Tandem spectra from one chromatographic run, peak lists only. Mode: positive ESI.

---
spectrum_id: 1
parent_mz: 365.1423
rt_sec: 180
ions:
  - [111.043, 4]
  - [115.997, 7]
  - [134.924, 5]
  - [135.012, 6]
  - [137.083, 6]
  - [141.071, 7]
  - [179.107, 7]
  - [184.019, 5]
  - [225.143, 8]
  - [227.056, 6]
  - [231.010, 9]
  - [281.090, 6]
  - [289.012, 5]
  - [303.049, 5]
  - [304.157, 5]
  - [305.134, 5]
  - [306.074, 5]
  - [311.894, 5]
  - [320.110, 6]
  - [323.059, 7]
  - [363.170, 11]
  - [365.138, 100]

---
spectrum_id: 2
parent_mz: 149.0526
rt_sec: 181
ions:
  - [105.032, 100]
  - [112.954, 38]
  - [132.006, 42]

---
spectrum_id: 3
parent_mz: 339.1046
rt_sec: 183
ions:
  - [337.105, 100]

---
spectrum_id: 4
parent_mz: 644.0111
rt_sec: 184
ions:
  - [128.951, 4]
  - [199.935, 4]
  - [263.987, 4]
  - [274.889, 4]
  - [315.031, 4]
  - [322.138, 4]
  - [340.937, 5]
  - [359.830, 4]
  - [383.921, 5]
  - [387.065, 4]
  - [390.948, 3]
  - [426.219, 5]
  - [451.019, 4]
  - [467.176, 3]
  - [468.368, 4]
  - [544.940, 5]
  - [577.630, 5]
  - [602.021, 8]
  - [622.034, 6]
  - [640.989, 11]
  - [642.352, 4]
  - [644.012, 100]

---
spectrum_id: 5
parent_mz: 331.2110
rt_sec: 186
ions:
  - [99.983, 7]
  - [105.031, 10]
  - [123.040, 5]
  - [149.058, 100]
  - [159.008, 8]
  - [170.984, 6]
  - [171.031, 7]
  - [177.020, 5]
  - [229.984, 9]
  - [230.938, 6]
  - [251.916, 10]
  - [258.991, 5]
  - [262.005, 6]
  - [270.089, 9]
  - [273.018, 7]
  - [273.965, 6]
  - [285.094, 5]
  - [306.952, 5]
  - [315.114, 7]
  - [329.010, 5]
  - [329.193, 5]
  - [331.211, 69]

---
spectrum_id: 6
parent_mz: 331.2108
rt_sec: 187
ions:
  - [95.084, 5]
  - [97.029, 5]
  - [105.032, 6]
  - [121.100, 4]
  - [131.106, 6]
  - [149.060, 71]
  - [150.059, 8]
  - [179.000, 4]
  - [199.977, 4]
  - [204.997, 4]
  - [217.010, 7]
  - [274.036, 4]
  - [284.931, 4]
  - [288.082, 4]
  - [288.930, 4]
  - [292.940, 6]
  - [329.191, 4]
  - [331.211, 100]

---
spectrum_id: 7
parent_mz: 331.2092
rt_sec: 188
ions:
  - [87.009, 4]
  - [105.034, 3]
  - [106.041, 4]
  - [107.046, 2]
  - [109.063, 2]
  - [127.110, 2]
  - [149.059, 54]
  - [150.066, 5]
  - [185.180, 2]
  - [197.080, 5]
  - [212.981, 3]
  - [246.023, 3]
  - [252.033, 3]
  - [274.928, 3]
  - [285.065, 3]
  - [290.924, 2]
  - [306.940, 3]
  - [312.142, 4]
  - [324.926, 4]
  - [329.119, 4]
  - [329.199, 11]
  - [331.210, 100]

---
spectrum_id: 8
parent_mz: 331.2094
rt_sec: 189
ions:
  - [97.064, 2]
  - [130.996, 2]
  - [144.067, 2]
  - [149.028, 2]
  - [149.059, 25]
  - [165.087, 2]
  - [165.994, 2]
  - [174.087, 2]
  - [181.125, 2]
  - [220.926, 2]
  - [249.830, 2]
  - [264.929, 2]
  - [269.926, 2]
  - [287.979, 2]
  - [296.119, 2]
  - [315.124, 2]
  - [322.949, 2]
  - [325.869, 2]
  - [326.080, 2]
  - [329.091, 2]
  - [329.195, 7]
  - [331.210, 100]

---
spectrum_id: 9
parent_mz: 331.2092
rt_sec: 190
ions:
  - [135.107, 3]
  - [149.061, 48]
  - [150.062, 3]
  - [158.922, 2]
  - [177.014, 3]
  - [197.017, 2]
  - [229.139, 3]
  - [260.954, 2]
  - [263.081, 2]
  - [270.291, 3]
  - [273.171, 2]
  - [290.040, 3]
  - [295.199, 2]
  - [297.134, 2]
  - [329.151, 2]
  - [329.194, 6]
  - [331.211, 100]

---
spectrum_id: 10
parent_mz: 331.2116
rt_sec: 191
ions:
  - [98.855, 3]
  - [105.032, 3]
  - [126.064, 3]
  - [127.112, 3]
  - [149.011, 3]
  - [149.058, 44]
  - [165.111, 3]
  - [203.994, 3]
  - [216.913, 3]
  - [223.081, 3]
  - [224.130, 3]
  - [224.946, 3]
  - [236.946, 3]
  - [250.938, 3]
  - [270.104, 3]
  - [270.846, 3]
  - [271.063, 3]
  - [284.940, 3]
  - [287.052, 4]
  - [307.982, 3]
  - [329.199, 19]
  - [331.209, 100]

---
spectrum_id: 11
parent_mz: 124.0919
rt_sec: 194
ions:
  - [81.070, 100]
  - [84.958, 73]
  - [107.058, 67]

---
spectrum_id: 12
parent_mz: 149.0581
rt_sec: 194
ions:
  - [83.083, 5]
  - [105.034, 11]
  - [106.991, 5]
  - [122.018, 3]
  - [130.088, 9]
  - [131.968, 4]
  - [131.995, 3]
  - [132.104, 6]
  - [134.038, 5]
  - [135.975, 4]
  - [139.018, 6]
  - [149.059, 100]

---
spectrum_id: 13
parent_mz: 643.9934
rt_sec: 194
ions:
  - [165.087, 41]
  - [210.999, 41]
  - [222.860, 53]
  - [279.030, 50]
  - [330.921, 52]
  - [332.166, 40]
  - [345.914, 43]
  - [347.177, 43]
  - [355.277, 52]
  - [402.234, 60]
  - [413.115, 52]
  - [421.247, 60]
  - [429.397, 41]
  - [441.025, 43]
  - [467.978, 45]
  - [488.756, 50]
  - [526.486, 41]
  - [546.990, 64]
  - [602.024, 97]
  - [610.907, 47]
  - [622.032, 50]
  - [641.007, 100]

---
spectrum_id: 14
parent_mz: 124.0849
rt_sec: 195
ions:
  - [123.058, 10]
  - [123.089, 9]
  - [124.037, 11]
  - [124.059, 11]
  - [124.087, 100]

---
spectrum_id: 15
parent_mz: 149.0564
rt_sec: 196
ions:
  - [105.034, 19]
  - [122.014, 8]
  - [130.009, 7]
  - [130.074, 8]
  - [132.106, 6]
  - [137.023, 10]
  - [138.024, 7]
  - [146.025, 6]
  - [149.059, 100]

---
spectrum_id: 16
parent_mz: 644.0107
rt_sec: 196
ions:
  - [157.092, 7]
  - [165.838, 10]
  - [182.031, 6]
  - [189.909, 6]
  - [222.961, 7]
  - [320.111, 6]
  - [334.405, 5]
  - [351.788, 7]
  - [371.971, 9]
  - [393.941, 7]
  - [439.527, 5]
  - [488.919, 5]
  - [516.379, 8]
  - [543.440, 6]
  - [554.872, 8]
  - [563.226, 7]
  - [571.965, 8]
  - [589.791, 6]
  - [602.016, 6]
  - [604.947, 6]
  - [641.002, 16]
  - [644.012, 100]

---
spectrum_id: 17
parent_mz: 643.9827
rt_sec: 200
ions:
  - [161.005, 22]
  - [175.037, 19]
  - [263.950, 18]
  - [267.059, 34]
  - [311.888, 26]
  - [351.906, 27]
  - [359.162, 20]
  - [374.895, 20]
  - [377.878, 20]
  - [389.145, 20]
  - [389.866, 21]
  - [397.977, 21]
  - [414.812, 19]
  - [434.490, 30]
  - [455.493, 30]
  - [459.946, 22]
  - [503.901, 22]
  - [508.166, 23]
  - [510.482, 25]
  - [539.998, 30]
  - [612.406, 20]
  - [641.010, 100]

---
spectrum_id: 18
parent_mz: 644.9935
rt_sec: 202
ions:
  - [126.081, 43]
  - [144.106, 40]
  - [245.080, 45]
  - [250.004, 47]
  - [337.105, 100]
  - [364.878, 36]
  - [392.075, 36]
  - [394.360, 36]
  - [400.017, 38]
  - [422.208, 60]
  - [424.019, 90]
  - [444.945, 48]
  - [477.033, 41]
  - [517.913, 43]
  - [521.902, 47]
  - [545.761, 40]
  - [566.943, 55]
  - [602.027, 81]
  - [617.994, 45]
  - [622.042, 71]
  - [641.998, 38]
  - [642.380, 47]

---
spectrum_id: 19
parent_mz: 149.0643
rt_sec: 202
ions:
  - [88.080, 53]
  - [105.017, 43]
  - [105.031, 100]
  - [106.035, 32]
  - [121.028, 36]
  - [129.005, 65]
  - [132.980, 33]
  - [144.934, 29]
  - [145.053, 44]

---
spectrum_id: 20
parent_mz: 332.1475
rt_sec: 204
ions:
  - [105.033, 18]
  - [137.080, 6]
  - [139.073, 10]
  - [149.033, 14]
  - [149.062, 100]
  - [150.064, 6]
  - [163.050, 9]
  - [205.049, 5]
  - [207.123, 8]
  - [226.907, 9]
  - [228.961, 10]
  - [269.071, 6]
  - [271.150, 11]
  - [273.823, 6]
  - [289.114, 7]
  - [289.216, 5]
  - [296.905, 15]
  - [311.829, 7]
  - [330.244, 6]

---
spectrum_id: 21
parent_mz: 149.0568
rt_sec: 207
ions:
  - [98.018, 6]
  - [102.093, 5]
  - [105.032, 14]
  - [120.060, 8]
  - [122.023, 8]
  - [122.992, 3]
  - [127.016, 4]
  - [132.011, 5]
  - [149.060, 100]

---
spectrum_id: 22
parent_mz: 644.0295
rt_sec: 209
ions:
  - [179.959, 27]
  - [205.943, 26]
  - [208.959, 33]
  - [223.927, 24]
  - [224.937, 22]
  - [251.954, 23]
  - [281.065, 29]
  - [309.946, 23]
  - [381.919, 29]
  - [414.875, 27]
  - [420.214, 27]
  - [423.424, 27]
  - [439.972, 23]
  - [450.844, 24]
  - [454.799, 24]
  - [460.912, 38]
  - [484.925, 27]
  - [516.493, 23]
  - [540.010, 43]
  - [619.961, 26]
  - [622.044, 26]
  - [641.008, 100]

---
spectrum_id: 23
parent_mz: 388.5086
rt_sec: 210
ions:
  - [85.028, 59]
  - [105.033, 53]
  - [115.038, 79]
  - [118.991, 94]
  - [132.927, 68]
  - [141.900, 100]
  - [195.096, 79]
  - [207.082, 53]
  - [224.956, 82]
  - [226.007, 56]
  - [228.956, 82]
  - [238.017, 88]
  - [245.130, 53]
  - [247.926, 68]
  - [263.033, 94]
  - [265.099, 62]
  - [272.169, 74]
  - [287.942, 59]
  - [322.816, 65]
  - [330.924, 62]
  - [338.650, 62]
  - [342.915, 94]

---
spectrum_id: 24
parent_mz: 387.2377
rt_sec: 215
ions:
  - [80.939, 18]
  - [116.000, 16]
  - [122.038, 16]
  - [134.014, 29]
  - [158.924, 17]
  - [188.914, 15]
  - [202.065, 18]
  - [213.045, 15]
  - [217.029, 21]
  - [239.137, 16]
  - [244.170, 21]
  - [255.020, 15]
  - [266.992, 15]
  - [291.062, 17]
  - [293.974, 18]
  - [326.207, 16]
  - [334.859, 18]
  - [335.995, 19]
  - [354.784, 18]
  - [365.081, 19]
  - [385.343, 18]
  - [387.235, 100]

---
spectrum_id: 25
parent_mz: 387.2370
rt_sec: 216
ions:
  - [99.081, 11]
  - [157.120, 7]
  - [177.023, 6]
  - [191.953, 6]
  - [226.915, 7]
  - [241.924, 8]
  - [245.070, 12]
  - [247.931, 10]
  - [250.921, 6]
  - [256.051, 6]
  - [263.054, 7]
  - [270.084, 11]
  - [291.111, 7]
  - [299.038, 8]
  - [301.077, 6]
  - [305.908, 7]
  - [307.166, 6]
  - [309.949, 8]
  - [320.921, 6]
  - [366.055, 8]
  - [385.157, 6]
  - [387.236, 100]

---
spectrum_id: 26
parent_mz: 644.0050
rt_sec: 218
ions:
  - [174.994, 6]
  - [178.996, 4]
  - [193.036, 5]
  - [245.111, 4]
  - [338.118, 7]
  - [381.939, 5]
  - [398.828, 4]
  - [436.851, 5]
  - [437.081, 5]
  - [449.041, 8]
  - [453.233, 6]
  - [455.987, 5]
  - [545.377, 7]
  - [548.723, 4]
  - [570.414, 6]
  - [577.488, 6]
  - [589.072, 5]
  - [602.014, 5]
  - [623.018, 6]
  - [633.393, 5]
  - [640.998, 15]
  - [644.012, 100]

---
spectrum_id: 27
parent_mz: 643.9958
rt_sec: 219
ions:
  - [101.000, 66]
  - [159.082, 71]
  - [172.952, 77]
  - [229.044, 71]
  - [251.035, 86]
  - [343.090, 97]
  - [362.991, 86]
  - [364.296, 86]
  - [373.112, 86]
  - [390.872, 86]
  - [413.012, 97]
  - [429.090, 91]
  - [433.918, 91]
  - [491.737, 63]
  - [496.870, 86]
  - [509.012, 63]
  - [514.607, 63]
  - [544.847, 69]
  - [575.046, 74]
  - [586.993, 100]
  - [641.002, 86]
  - [641.505, 89]

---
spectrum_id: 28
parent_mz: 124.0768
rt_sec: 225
ions:
  - [84.957, 100]

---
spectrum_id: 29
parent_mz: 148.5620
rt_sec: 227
ions:
  - [84.962, 40]
  - [105.033, 100]
  - [115.997, 30]
  - [129.108, 34]
  - [130.086, 55]
  - [145.038, 35]

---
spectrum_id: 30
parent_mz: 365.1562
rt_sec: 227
ions:
  - [85.099, 47]
  - [136.065, 75]
  - [163.166, 89]
  - [172.953, 58]
  - [175.144, 67]
  - [182.135, 58]
  - [209.953, 72]
  - [215.023, 58]
  - [217.050, 97]
  - [222.969, 75]
  - [242.059, 100]
  - [265.126, 69]
  - [284.932, 47]
  - [311.232, 58]
  - [314.874, 47]
  - [337.208, 53]
  - [345.172, 47]
  - [355.957, 64]
  - [363.182, 61]

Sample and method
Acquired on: impact
Study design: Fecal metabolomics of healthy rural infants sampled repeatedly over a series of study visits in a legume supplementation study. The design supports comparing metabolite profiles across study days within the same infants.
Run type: blank
Method: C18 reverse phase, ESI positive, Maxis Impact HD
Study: Malawi Legume Study
MassIVE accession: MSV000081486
